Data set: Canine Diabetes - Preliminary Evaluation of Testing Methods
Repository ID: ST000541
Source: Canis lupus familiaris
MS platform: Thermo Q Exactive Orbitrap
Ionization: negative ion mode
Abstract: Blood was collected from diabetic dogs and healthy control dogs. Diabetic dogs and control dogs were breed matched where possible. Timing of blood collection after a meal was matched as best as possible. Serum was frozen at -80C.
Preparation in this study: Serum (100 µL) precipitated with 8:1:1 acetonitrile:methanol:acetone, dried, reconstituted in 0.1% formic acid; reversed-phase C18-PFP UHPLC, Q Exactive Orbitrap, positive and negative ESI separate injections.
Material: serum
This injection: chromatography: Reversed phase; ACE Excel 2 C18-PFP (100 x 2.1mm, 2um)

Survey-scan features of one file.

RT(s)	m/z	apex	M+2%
42	244.8765	2.7e5	-
42	546.6955	1.8e5	-
42	306.8297	1.8e5	-
42	148.9437	1.8e5	-
42	120.9279	1.5e5	-
42	236.0652	1.4e5	-
42	146.9468	4.8e5	-
42	85.0290	4.8e5	-
42	582.5563	1.2e5	-
42	576.5661	5.6e5	-
42	578.5626	5.2e5	-
42	125.0244	4.6e5	-
42	574.5677	4.2e5	-
42	100.0037	3.4e5	-
42	464.6423	1.8e5	-
43	460.6485	5.6e5	-
43	810.3966	5.2e5	-
43	616.5527	5.2e5	-
43	648.5278	5.2e5	-
43	680.5018	4.8e5	-
43	556.5976	4.7e5	-
43	134.8654	4.7e5	-
43	812.3913	4.6e5	-
43	649.5267	4.3e5	-
43	516.6094	4.2e5	-
43	736.4645	4.0e5	-
43	520.6042	3.4e5	-
43	508.6231	3.3e5	-
43	674.5115	3.3e5	-
43	647.5291	3.2e5	-
43	462.6458	3.2e5	-
43	634.5238	3.0e5	-
43	692.4824	2.8e5	-
43	808.3976	2.8e5	-
43	800.4163	2.8e5	-
43	814.3902	2.6e5	-
43	657.5132	2.6e5	-
43	628.5329	2.6e5	-
43	738.4635	2.5e5	-
43	72.9924	2.4e5	-
43	627.5352	2.3e5	-
43	398.6951	2.1e5	-
43	591.6722	2.0e5	-
43	734.4670	1.9e5	-
43	510.6225	1.9e5	-
43	456.6535	1.1e5	-
43	400.6918	5.5e5	-
43	458.6510	4.6e5	-
43	402.6895	4.6e5	-
43	332.7506	4.4e5	-
43	622.7423	4.2e5	-
43	566.5813	4.1e5	-
43	274.9892	3.6e5	-
43	140.8725	3.3e5	-
43	346.7280	3.1e5	-
43	176.0098	3.0e5	-
43	404.6862	2.6e5	-
43	564.7844	2.6e5	-
43	531.7150	2.6e5	-
43	682.5011	2.4e5	-
43	450.6657	2.3e5	-
43	190.0384	2.0e5	-
43	92.9042	1.8e5	-
43	568.5799	1.1e5	-
43	272.9918	5.6e5	-
43	552.7698	5.5e5	-
43	434.8544	5.1e5	-
43	228.8134	4.5e5	-
43	322.9325	4.4e5	-
43	413.8006	4.3e5	-
43	359.8355	4.1e5	-
43	417.7945	3.9e5	-
43	160.0381	3.8e5	-
43	301.8771	3.8e5	-
43	612.7262	3.6e5	-
43	473.7561	3.6e5	-
43	610.7278	3.3e5	-
43	475.7539	3.2e5	-
43	231.0095	3.0e5	-
43	253.0098	3.0e5	-
43	170.8549	2.8e5	-
43	380.8901	2.6e5	-
43	668.6884	2.3e5	-
43	234.9990	2.2e5	-
43	338.9636	5.2e5	-
43	376.8967	5.1e5	-
43	328.9657	4.1e5	-
43	340.9610	3.2e5	-
43	146.0594	3.1e5	-
43	79.9566	3.0e5	-
43	254.0439	2.9e5	-
43	250.9928	2.6e5	-
43	398.9189	1.7e5	-
43	334.9435	1.7e5	-
43	264.9725	1.4e5	-
43	182.9502	4.6e5	-
43	196.0146	3.4e5	-
43	396.9213	3.0e5	-
43	233.0435	1.8e5	-
43	127.0036	5.2e5	-
43	283.0012	4.8e5	-
43	341.0164	4.4e5	-
43	186.9886	4.0e5	-
43	375.0708	1.9e5	-
44	357.1037	5.0e5	-
44	233.0240	4.5e5	-
44	247.0225	4.3e5	-
44	100.0163	4.0e5	-
44	355.0882	3.8e5	-
44	146.9937	3.5e5	-
44	391.0662	1.6e5	-
44	205.0352	5.6e5	-
44	157.0086	4.3e5	-
44	285.0549	4.2e5	-
44	105.0190	1.3e5	-
44	261.0370	3.1e5	-
44	162.0407	1.5e5	-
44	365.0900	4.3e5	-
44	150.0229	3.2e5	-
44	240.0331	5.0e5	-
44	554.1597	2.9e5	-
44	135.9932	9.7e4	-
45	187.0376	5.4e5	-
45	136.0074	2.6e5	-
45	84.9508	2.5e5	-
45	235.0090	2.0e5	-
45	115.0400	1.7e5	-
45	167.0115	1.3e5	-
45	447.0992	3.7e5	-
45	409.0801	3.3e5	-
45	81.9778	2.9e5	-
45	160.0322	1.1e5	-
45	410.0985	5.6e5	-
45	403.0818	4.1e5	-
45	111.0086	2.6e5	-
45	94.9804	2.4e5	-
45	379.0686	1.5e5	-
45	455.0870	1.3e5	-
45	215.3641	5.2e5	-
45	140.9863	4.6e5	-
45	382.1040	4.1e5	-
45	152.9957	3.9e5	-
45	126.9223	2.5e5	-
45	263.0174	2.1e5	-
45	215.3602	5.1e5	-
45	214.7001	4.3e5	-
45	305.0545	4.0e5	-
45	275.0220	3.7e5	-
45	381.0850	3.6e5	-
45	125.9907	2.5e5	-
45	185.0034	2.3e5	-
45	256.9663	2.3e5	-
46	131.9986	4.4e5	-
46	204.0042	2.9e5	-
46	262.9850	2.2e5	-
46	168.9812	1.9e5	-
46	294.0692	3.1e5	-
46	178.8155	2.7e5	-
46	352.0937	2.6e5	-
46	299.0701	2.5e5	-
46	313.0417	2.2e5	-
46	297.0736	5.0e5	-
46	258.0558	3.4e5	-
46	187.0190	2.6e5	-
46	157.0271	2.6e5	-
46	457.1015	2.4e5	-
46	170.9967	2.2e5	-
46	275.0920	1.9e5	-
46	300.0088	1.6e5	-
46	100.9877	1.5e5	-
46	204.9795	3.1e5	-
46	166.0439	3.1e5	-
46	146.8668	2.8e5	-
46	128.0355	2.2e5	-
46	335.0231	1.8e5	-
46	300.0382	1.8e5	-
46	176.8172	1.3e5	-
46	180.8125	7.9e4	-
46	301.0031	7.2e4	-
46	256.0128	4.5e5	-
46	254.0141	4.1e5	-
46	232.0146	3.9e5	-
46	144.8696	2.9e5	-
46	166.0177	2.3e5	-
46	321.0630	2.1e5	-
46	309.0640	1.8e5	-
46	247.0405	1.6e5	-
46	283.9673	1.1e5	-
46	244.0277	9.6e4	-
46	221.9974	4.4e5	-
46	166.0345	3.8e5	-
46	293.0685	2.9e5	-
46	394.1162	2.9e5	-
46	234.0661	2.5e5	-
46	117.0361	2.0e5	-
46	287.9912	1.8e5	-
46	223.9942	1.6e5	-
46	158.8926	1.4e5	-
46	343.0898	1.4e5	-
46	206.0016	1.3e5	-
46	206.9023	1.3e5	-
46	354.1514	1.3e5	-
46	222.7652	1.2e5	-
46	175.0472	1.1e5	-
46	116.0464	9.9e4	-
47	290.0059	5.4e5	-
47	292.0031	3.5e5	-
47	244.0405	3.4e5	-
47	350.0901	3.1e5	-
47	285.9936	2.6e5	-
47	175.0851	2.2e5	-
47	172.0730	2.0e5	-
47	193.8156	1.8e5	-
47	349.1840	1.6e5	-
47	218.0781	1.5e5	-
47	280.1038	1.0e5	-
47	279.9552	9.0e4	-
47	342.1036	4.0e5	-
47	286.0660	3.3e5	-
47	136.8773	2.8e5	-
47	204.9056	1.8e5	-
47	184.9468	1.5e5	-
47	187.1200	1.4e5	-
47	267.9653	1.2e5	-
47	347.9634	1.0e5	-
47	293.0494	9.9e4	-
47	140.8723	9.4e4	-
47	356.1195	8.8e4	-
47	212.8395	8.7e4	-
47	245.0428	4.5e5	-
47	201.8020	4.4e5	-
47	247.0070	3.4e5	-
47	74.9613	2.0e5	-
47	269.9629	1.4e5	-
47	154.9282	1.2e5	-
47	220.0071	1.0e5	-
47	76.9584	7.7e4	-
47	227.0665	7.6e4	-
47	264.0835	5.2e5	-
47	164.8360	4.9e5	-
47	154.9189	2.9e5	-
47	253.0491	2.8e5	-
47	307.1150	2.6e5	-
47	196.0285	1.6e5	-
47	194.0492	1.3e5	-
47	250.9718	1.3e5	-
47	190.8961	1.2e5	-
47	158.8468	1.2e5	-
47	258.9231	9.6e4	-
47	205.0832	8.1e4	-
47	313.0232	8.1e4	-
47	118.9519	6.9e4	-
47	198.8885	6.8e4	-
47	387.0413	6.3e4	-
47	160.0246	6.0e4	-
47	335.0567	2.0e5	-
47	84.0087	1.5e5	-
47	143.0463	1.4e5	-
47	485.1294	1.3e5	-
47	238.9607	1.2e5	-
47	368.0509	1.2e5	-
47	283.1049	1.0e5	-
47	444.1656	7.7e4	-
47	310.1255	7.7e4	-
47	274.9506	6.9e4	-
48	89.0097	1.9e5	-
48	134.0127	1.9e5	-
48	293.0740	1.4e5	-
48	236.9627	1.0e5	-
48	111.0198	9.9e4	-
48	252.1092	8.4e4	-
48	334.0626	7.9e4	-
48	272.9538	7.1e4	-
48	166.8329	6.1e4	-
48	121.9440	2.7e5	-
48	237.0839	2.4e5	-
48	431.1042	1.1e5	-
48	132.9465	8.6e4	-
48	153.0455	7.8e4	-
48	487.1280	7.8e4	-
48	90.0273	7.5e4	-
48	332.1323	6.8e4	-
48	196.8424	6.3e4	-
48	136.0091	6.3e4	-
48	188.0315	4.4e5	-
48	310.0925	4.0e5	-
48	544.2497	2.9e5	-
48	83.0245	2.2e5	-
48	155.0214	1.9e5	-
48	112.0153	1.8e5	-
48	702.2928	1.8e5	34
48	427.1710	1.3e5	-
48	269.1268	1.1e5	-
48	598.2683	1.1e5	-
48	530.2201	1.1e5	-
48	351.0574	9.3e4	-
48	468.1365	8.2e4	-
48	780.4073	7.9e4	-
48	836.3661	7.8e4	-
48	190.0723	6.9e4	-
48	226.0285	6.2e4	-
48	266.9811	3.6e5	-
48	220.0320	3.6e5	-
48	140.0100	2.7e5	-
48	156.0293	2.5e5	-
48	778.4078	1.9e5	-
48	312.0890	1.3e5	-
48	166.0288	1.1e5	-
48	819.3743	9.7e4	-
48	309.1022	8.1e4	-
48	936.4530	6.8e4	-
48	221.9412	6.4e4	-
48	585.2151	6.1e4	-
48	179.0670	4.3e5	-
48	149.0092	2.8e5	-
48	895.4875	1.6e5	46
48	661.3300	1.1e5	-
48	737.4432	1.0e5	-
48	503.2856	9.5e4	-
48	854.5230	9.4e4	-
48	261.0727	6.4e4	-
49	132.8680	4.4e5	-
49	173.9655	3.0e5	-
49	118.0146	1.7e5	-
49	136.8630	1.6e5	-
49	546.2477	9.0e4	-
49	274.1161	6.3e4	-
49	101.9806	1.0e5	-
49	200.0331	1.7e5	-
49	148.0252	9.0e4	-
49	204.0514	7.7e4	-
49	170.8709	6.9e4	-
49	236.0774	6.6e4	-
49	249.0421	5.9e4	-
49	174.0458	4.8e5	-
49	176.0427	3.2e5	-
49	84.9507	3.1e5	-
49	189.0880	3.0e5	-
49	228.0643	9.0e4	-
49	208.0543	7.5e4	-
49	129.9759	7.4e4	-
49	140.9127	7.0e4	-
49	235.0096	2.9e5	-
49	128.9805	9.5e4	-
49	175.0721	7.4e4	-
49	194.9303	6.5e4	-
50	152.9863	3.1e5	-
50	184.0745	3.0e5	-
50	194.1032	2.9e5	-
50	214.0390	1.9e5	-
50	253.0198	1.8e5	-
50	310.1139	8.1e4	-
50	115.0037	4.4e5	-
50	310.0774	1.1e5	-
50	168.0335	1.0e5	-
50	186.0714	9.3e4	-
50	189.9990	6.9e4	-
50	228.0548	6.3e4	-
50	110.0246	6.0e4	-
50	369.0672	3.7e5	-
50	114.0196	3.4e5	-
50	216.0101	2.7e5	-
50	273.1204	2.1e5	-
50	235.0390	7.3e4	-
50	115.9989	6.9e4	-
50	100.0400	6.8e4	-
50	78.9852	6.7e4	-
50	172.9702	6.2e4	-
50	189.9892	6.1e4	-
50	91.0397	6.0e4	-
50	157.0118	4.0e5	-
50	387.0780	1.4e5	-
50	127.0514	9.8e4	-
50	210.0078	9.6e4	-
50	131.0099	9.1e4	-
50	218.0069	8.9e4	-
50	137.9864	8.7e4	-
50	286.9552	7.1e4	-
50	89.0749	6.9e4	-
50	202.9694	6.9e4	-
50	165.0765	6.5e4	-
50	205.0353	6.3e4	-
50	239.9892	5.9e4	-
50	318.9918	3.0e5	-
50	237.9922	1.7e5	-
50	203.0673	1.3e5	-
50	340.9736	1.2e5	-
50	162.9772	1.0e5	-
50	263.9804	7.6e4	-
50	248.0212	7.0e4	-
51	239.0409	1.3e5	-
51	211.0281	1.3e5	-
51	264.1094	1.3e5	-
51	304.9817	1.1e5	-
51	173.0399	8.1e4	-
51	252.9069	7.3e4	-
51	88.8994	6.6e4	-
51	158.0459	6.3e4	-
51	171.0428	1.6e5	-
51	329.0726	8.5e4	-
